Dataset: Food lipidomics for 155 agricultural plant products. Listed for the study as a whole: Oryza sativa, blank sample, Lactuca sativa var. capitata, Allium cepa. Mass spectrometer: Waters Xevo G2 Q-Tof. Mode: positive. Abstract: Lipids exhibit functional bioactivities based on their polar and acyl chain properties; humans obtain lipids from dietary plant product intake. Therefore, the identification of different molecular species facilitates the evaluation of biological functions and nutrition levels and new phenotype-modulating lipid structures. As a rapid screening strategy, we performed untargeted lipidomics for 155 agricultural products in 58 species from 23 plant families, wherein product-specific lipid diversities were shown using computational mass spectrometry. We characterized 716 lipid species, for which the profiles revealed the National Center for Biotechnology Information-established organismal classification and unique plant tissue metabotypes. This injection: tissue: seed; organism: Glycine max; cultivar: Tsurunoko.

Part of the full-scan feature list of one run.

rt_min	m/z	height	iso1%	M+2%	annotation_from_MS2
0.22	365.105	1.0e4	-	-
0.25	104.108	6.3e4	7	-
0.25	455.073	4.6e4	-	-
0.25	138.054	4.2e3	-	-
0.25	360.148	3.9e3	-	-
0.28	433.111	2.2e4	-	-
0.28	151.097	7.0e3	-	-
0.28	195.123	4.1e3	-	-
0.28	136.063	4.0e3	-	-
0.28	130.160	2.7e3	-	-
0.28	193.143	2.4e3	-	-
0.31	417.116	2.0e4	20	-
0.31	268.104	4.0e3	-	-
0.34	285.075	4.0e3	-	-
0.34	197.118	2.3e3	-	-
0.34	207.160	2.3e3	-	-
0.37	255.065	1.0e5	15	2
0.37	277.046	3.3e3	-	-
0.38	171.149	4.4e3	-	-
0.38	163.133	2.5e3	-	-
0.39	271.060	1.9e4	18	-
0.44	205.144	3.9e3	-	-
0.44	228.196	3.4e3	-	-
0.44	227.130	2.4e3	-	-
0.45	144.983	3.4e3	-	-
0.48	279.160	2.5e3	-	-
0.73	169.087	2.7e3	-	-
0.76	313.237	3.0e3	-	-
0.94	279.159	3.0e3	-	-
0.96	227.128	3.0e3	-	-
1.02	211.133	2.7e3	-	-
1.14	227.129	2.8e3	-	-
1.21	277.216	3.8e3	-	-
1.34	279.159	1.3e4	19	-	C16H23O4+
1.34	149.024	8.4e3	-	-
1.34	205.087	5.2e3	12	-
1.39	518.322	2.8e4	30	5	LPC 18:3, C26H48NO7P [M+H]+
1.46	277.215	9.2e3	16	-
1.46	317.208	3.0e3	-	-
1.46	476.279	2.4e3	-	-
1.50	279.231	1.1e4	18	-
1.50	319.223	2.4e3	-	-
1.53	295.226	1.4e4	25	-
1.59	366.335	3.9e3	-	-
1.68	542.321	9.0e3	26	-
1.68	227.128	3.1e3	-	-
1.69	520.338	3.0e5	30	6	LPC 18:2, C26H50NO7P [M+H]+
1.75	478.291	2.0e4	27	4	LPE 18:2, C23H44NO7P [M+H]+
1.79	297.242	3.5e3	-	-
1.79	279.232	2.9e3	-	-
1.80	496.339	9.4e3	30	-	C24H51NO7P+
1.83	322.273	6.8e3	-	-
1.83	622.379	8.9e3	32	10
1.83	627.333	6.3e3	-	-
1.85	504.323	1.1e4	27	-
1.89	496.339	1.1e5	28	5	LPC 16:0, C24H50NO7P [M+H]+
1.89	518.325	3.4e3	22	-
1.95	454.292	1.5e4	22	-	LPE 16:0, C21H44NO7P [M+H]+
2.01	522.355	2.9e4	27	6	LPC 18:1, C26H52NO7P [M+H]+
2.03	375.252	2.7e3	26	-
2.04	353.268	4.4e3	32	-
2.04	370.297	3.7e3	23	-
2.04	598.375	3.2e3	27	-
2.05	603.340	2.4e3	-	-
2.05	598.383	2.4e3	35	-
2.08	674.442	3.6e3	-	-
2.13	324.289	4.1e4	23	2
2.13	336.325	7.8e3	26	-
2.15	228.196	2.8e3	-	-
2.16	255.232	4.2e3	-	-
2.18	566.382	5.0e5	29	6
2.18	588.363	1.2e4	28	-
2.19	383.319	3.2e3	-	-
2.20	512.336	5.1e3	31	-
2.21	352.320	5.2e3	-	-
2.33	377.266	1.9e4	20	-
2.33	372.311	1.6e4	21	-
2.33	300.290	1.0e4	18	-
2.33	263.237	6.4e3	16	-
2.33	393.239	3.9e3	-	-
2.33	337.272	3.7e3	-	-
2.35	355.284	1.5e4	25	3
2.41	524.370	4.0e4	31	-	LPC 18:0, C26H54NO7P [M+H]+
2.42	256.263	1.2e4	15	-
2.44	467.327	5.2e3	-	-
2.46	169.086	2.5e3	-	-
2.47	326.304	5.9e3	23	-
2.47	482.323	2.9e3	-	-
2.50	354.337	2.4e3	23	-
2.55	353.265	6.7e3	23	-
2.56	331.283	4.9e3	19	-
2.57	227.128	2.4e3	-	-
2.64	282.279	4.3e3	-	-
2.73	227.129	2.9e3	-	-
2.75	298.275	4.3e3	-	-
2.77	444.379	4.2e3	27	-
2.77	147.932	2.7e3	-	-
2.77	408.307	2.5e3	-	-
2.78	228.196	2.1e4	-	-
2.78	173.133	3.2e3	-	-
2.78	209.154	2.3e3	-	-
2.85	328.320	3.1e3	35	-
2.92	228.196	1.1e4	13	-
2.92	244.191	4.1e3	-	-
2.95	284.294	3.3e4	22	-
2.98	796.542	1.2e4	52	17
2.98	794.528	9.1e3	54	-
3.02	310.310	7.1e3	-	-
3.02	279.159	2.6e3	-	-
3.08	578.440	5.6e3	37	-
3.08	583.396	6.6e3	34	-
3.09	381.352	2.4e3	22	-
3.15	336.326	9.8e3	21	-
3.18	796.545	4.5e4	53	-
3.18	798.562	2.7e4	43	-	C44H81NO9P+
3.18	814.560	2.6e3	50	-
3.20	429.239	2.9e3	21	-
3.20	449.332	2.5e3	-	-
3.22	391.283	1.3e5	28	4
3.22	149.024	1.0e4	7	-
3.22	413.264	7.4e3	-	-
3.22	279.159	6.8e3	20	-
3.22	449.338	4.4e3	-	-
3.22	167.036	2.9e3	-	-
3.24	800.572	7.0e3	-	-
3.25	754.500	3.2e3	34	-
3.27	371.315	9.2e3	28	-
3.27	597.415	5.3e3	42	-
3.28	592.455	7.5e3	-	-
3.33	872.526	6.6e3	-	-
3.35	772.546	1.7e4	45	-
3.35	774.560	1.0e4	41	17
3.35	585.412	7.0e3	52	-
3.35	429.370	3.2e3	-	-
3.37	798.562	7.4e4	48	18	C44H80NO9P [M+H]+
3.37	580.455	5.3e4	39	-
3.37	383.366	2.0e4	33	-
3.40	592.456	2.8e4	44	-
3.40	666.530	4.6e3	-	-
3.43	338.341	3.8e5	25	-
3.43	360.323	8.2e3	-	-
3.46	738.502	4.4e3	-	-
3.49	594.471	8.1e4	40	-
3.49	397.381	2.8e4	-	-
3.49	599.427	6.4e3	-	-
3.53	774.560	1.0e4	55	-
3.56	419.314	3.5e4	27	6
3.58	724.488	2.1e4	50	-	C40H71NO8P+
3.58	568.428	3.4e3	-	-
3.60	959.565	1.6e4	-	-
3.60	399.346	8.3e3	30	13
3.60	830.552	4.9e3	-	-
3.60	787.528	4.3e3	-	-
3.60	801.588	2.3e3	-	-
3.63	954.610	1.0e5	54	-
3.63	741.521	8.6e3	-	-
3.66	778.535	4.4e5	51	15	PC 36:6, C44H76NO8P [M+H]+
3.66	850.541	1.1e5	47	-
3.66	802.591	3.0e3	45	-
3.70	876.557	1.1e5	-	-	PI 36:4, C45H79O13P [M+NH4]+
3.70	599.501	6.5e3	33	-
3.70	613.483	4.4e3	52	-
3.73	754.534	2.4e4	51	-
3.73	646.502	9.9e3	46	-
3.73	716.522	5.7e3	48	-
3.77	726.503	1.5e5	-	-	C40H73NO8P+
3.77	728.515	1.7e4	-	-
3.77	763.527	7.5e3	-	-
3.77	597.486	3.9e3	-	-
3.80	956.621	2.2e4	59	-
3.83	780.549	2.8e6	48	13	C44H78NO8P [M+H]+
3.83	852.555	3.0e5	49	-	PI 34:2, C43H79O13P [M+NH4]+
3.83	575.501	2.6e4	50	-
3.83	837.533	1.0e4	-	-
3.83	855.565	7.8e3	-	-
3.83	781.779	2.8e3	-	-
3.87	742.533	8.3e3	-	-
3.87	615.496	5.2e3	-	-
3.90	738.503	2.6e5	48	12	PE 36:5, C41H72NO8P [M+H]+
3.90	878.570	3.4e4	-	-	PI 36:3, C45H81O13P [M+NH4]+
3.90	769.550	1.3e4	31	-
3.90	861.544	7.5e3	43	-
3.90	880.575	5.2e3	-	-
3.93	728.519	2.6e5	48	13
3.93	764.539	1.4e5	46	-	PG 34:2, C40H75O10P [M+NH4]+
3.93	702.504	3.8e4	-	-
3.93	648.517	2.7e4	43	19
3.93	427.377	2.1e4	32	17
3.93	711.492	1.3e4	48	12
4.01	756.551	5.7e5	46	14	PC 34:3, C42H78NO8P [M+H]+
4.01	958.642	1.6e4	-	-
4.04	782.567	4.7e6	56	15
4.04	783.390	3.0e4	-	-
4.04	744.550	1.2e4	-	-	C41H79NO8P+
4.04	402.348	5.8e3	-	-
4.07	840.618	7.4e3	55	-
4.10	714.504	8.9e4	43	-	PE 34:3, C39H72NO8P [M+H]+
4.14	740.519	7.2e5	46	12	PE 36:4, C41H74NO8P [M+H]+
4.14	704.519	1.4e5	43	12
4.14	770.564	1.7e4	45	-
